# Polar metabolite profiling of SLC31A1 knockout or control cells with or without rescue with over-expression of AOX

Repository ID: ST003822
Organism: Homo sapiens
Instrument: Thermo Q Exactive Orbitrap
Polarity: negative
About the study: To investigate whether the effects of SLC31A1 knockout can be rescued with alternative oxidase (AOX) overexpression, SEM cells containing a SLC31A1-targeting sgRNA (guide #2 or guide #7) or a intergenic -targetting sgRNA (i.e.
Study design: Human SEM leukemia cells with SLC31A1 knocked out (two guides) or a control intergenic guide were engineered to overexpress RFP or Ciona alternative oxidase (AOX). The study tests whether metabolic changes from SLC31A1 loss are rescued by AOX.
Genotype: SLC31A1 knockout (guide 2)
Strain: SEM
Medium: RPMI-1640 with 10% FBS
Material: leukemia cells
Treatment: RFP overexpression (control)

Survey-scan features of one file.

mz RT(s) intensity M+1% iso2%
455.086 610 1.6e5 - -
408.047 610 8.3e4 - -
310.989 610 8.3e4 - -
172.958 610 8.0e4 - -
391.033 611 9.7e5 12 -
367.052 611 8.1e5 13 -
257.982 611 5.1e5 - -
381.049 611 5.0e5 - -
347.041 611 4.7e5 12 -
385.063 611 4.5e5 12 -
351.038 611 4.2e5 12 -
363.038 611 2.9e5 - -
390.037 611 2.7e5 - -
197.995 611 2.0e5 - -
175.032 611 1.7e5 - -
262.057 611 1.6e5 - -
154.003 611 1.5e5 - -
175.017 611 1.5e5 - -
146.025 611 1.2e5 - -
555.065 611 1.2e5 - -
232.046 611 1.0e5 - -
107.999 611 9.9e4 - -
449.074 611 9.2e4 - -
87.045 611 8.2e4 - -
302.052 613 2.9e5 - -
294.084 613 1.5e5 - -
399.058 613 1.3e5 - -
150.002 613 1.0e5 - -
112.004 613 9.6e4 - -
144.030 613 7.6e4 - -
337.042 614 5.9e5 15 -
366.069 614 9.6e4 - -
101.061 614 8.6e4 - -
231.028 614 8.4e4 - -
124.994 614 7.5e4 - -
385.027 615 1.9e5 - -
424.046 615 9.6e4 - -
103.004 616 1.0e6 - -
431.084 616 3.5e5 21 -
178.008 616 1.1e5 - -
205.036 616 9.7e4 - -
189.021 616 8.4e4 - -
407.009 617 1.5e5 - -
86.025 617 2.2e5 - -
105.023 617 8.7e4 - -
367.070 617 8.0e4 - -
157.051 617 7.6e4 - -
127.004 619 1.2e6 - -
395.028 619 1.2e6 17 3
362.006 619 4.3e5 - -
361.023 619 3.4e5 - -
394.032 619 3.1e5 - -
376.021 619 2.5e5 - -
369.032 619 2.0e5 - -
459.078 619 2.0e5 - -
172.025 619 1.7e5 - -
351.094 619 1.5e5 - -
387.042 619 1.2e5 - -
175.033 619 1.1e5 - -
114.056 619 1.1e5 - -
360.027 619 1.1e5 - -
304.992 619 9.6e4 - -
129.039 619 9.5e4 - -
365.017 619 7.9e4 - -
229.012 620 1.3e5 - -
257.982 620 2.4e5 - -
116.035 620 1.6e5 - -
329.052 620 1.1e5 - -
363.058 620 8.1e4 - -
168.013 620 7.6e4 - -
78.959 622 7.4e5 - -
407.084 622 6.3e5 - -
198.986 622 2.3e5 - -
309.047 622 2.0e5 - -
154.003 622 1.4e5 - -
355.016 622 1.3e5 - -
463.074 622 1.2e5 - -
527.069 622 1.2e5 15 -
154.995 622 1.1e5 - -
271.046 622 8.6e4 - -
166.055 622 8.5e4 - -
296.071 622 7.8e4 - -
261.949 623 6.5e5 - -
322.045 623 4.3e5 - -
194.947 623 1.8e5 - -
171.103 623 1.2e5 - -
350.038 623 1.2e5 - -
229.977 623 1.2e5 - -
133.055 623 9.3e4 - -
231.015 623 8.2e4 - -
356.063 623 8.0e4 - -
333.060 625 5.6e5 - -
295.068 625 5.2e5 - -
259.023 625 2.6e5 - -
437.075 625 7.7e4 - -
319.012 625 1.0e6 8 -
348.026 625 4.8e5 - -
275.022 625 2.9e5 - -
318.016 625 2.6e5 - -
243.063 625 2.5e5 - -
333.029 625 2.2e5 - -
176.936 625 2.0e5 - -
187.025 625 1.9e5 - -
389.074 625 1.6e5 - -
305.033 625 1.4e5 - -
200.986 625 1.2e5 - -
247.027 625 9.7e4 - -
365.037 625 8.0e4 - -
273.073 626 5.4e5 12 -
345.058 626 4.7e5 - -
112.988 626 4.4e5 - -
133.009 626 2.0e5 - -
233.031 626 1.7e5 - -
257.982 626 1.6e5 - -
360.026 626 1.4e5 - -
421.063 626 1.4e5 - -
321.028 626 1.3e5 - -
213.041 626 1.3e5 - -
279.073 626 1.1e5 - -
195.030 626 9.7e4 - -
132.973 626 9.2e4 - -
288.997 626 8.7e4 - -
263.944 626 8.5e4 - -
319.068 626 7.4e4 - -
461.058 628 6.8e5 23 11
279.036 628 2.3e5 7 -
257.030 628 1.6e5 - -
465.090 628 1.5e5 - -
481.065 628 1.3e5 - -
539.070 628 1.2e5 - -
365.054 628 1.2e5 - -
536.058 628 8.2e4 - -
380.065 628 8.9e5 - -
303.036 628 7.2e5 11 -
537.054 628 4.2e5 - -
425.094 628 3.6e5 - -
259.046 628 2.1e5 - -
507.044 628 2.1e5 - -
521.116 628 1.6e5 - -
426.042 628 1.4e5 - -
408.087 628 1.2e5 - -
357.970 628 1.2e5 - -
215.033 628 1.1e5 - -
521.059 628 9.8e4 - -
451.053 628 9.3e4 - -
599.111 628 8.2e4 - -
379.069 629 2.1e5 - -
127.004 629 1.1e6 - -
125.024 629 2.5e5 - -
239.078 629 1.9e5 - -
347.003 629 1.6e5 - -
395.064 629 1.3e5 - -
171.067 629 1.0e5 - -
333.047 629 9.0e4 - -
199.025 629 7.4e4 - -
538.056 631 7.6e4 - -
377.014 631 1.1e6 - -
392.016 631 1.1e6 - -
161.046 631 1.1e6 - -
88.988 631 8.4e5 - -
78.959 631 6.5e5 - -
579.103 631 1.9e5 - -
249.062 631 1.7e5 - -
381.069 631 1.6e5 - -
326.974 631 1.5e5 - -
257.982 631 1.1e5 - -
390.037 631 9.8e4 - -
221.060 631 9.5e4 - -
120.999 631 8.9e4 - -
108.992 631 8.7e4 - -
423.071 632 2.7e5 - -
197.996 632 2.6e5 - -
324.066 632 1.3e5 - -
197.913 632 9.1e4 - -
378.017 634 1.3e5 - -
135.013 634 1.2e5 - -
325.042 634 8.4e4 - -
422.964 635 3.0e5 19 -
135.024 635 1.1e6 - -
247.046 635 6.2e5 - -
72.993 635 3.4e5 - -
135.047 635 2.4e5 - -
493.064 635 1.4e5 - -
262.057 635 8.7e4 - -
445.055 635 8.5e4 - -
157.015 635 8.1e4 - -
101.061 635 7.9e4 - -
457.996 637 1.5e5 - -
423.101 637 1.1e5 - -
437.019 637 1.6e6 20 5
135.035 637 1.5e6 16 -
261.025 637 9.6e5 11 -
307.048 637 6.7e5 - -
423.053 637 5.4e5 23 -
112.988 637 5.2e5 - -
135.020 637 2.9e5 - -
195.051 637 2.5e5 - -
423.061 637 2.2e5 - -
118.030 637 1.5e5 - -
338.074 637 1.5e5 - -
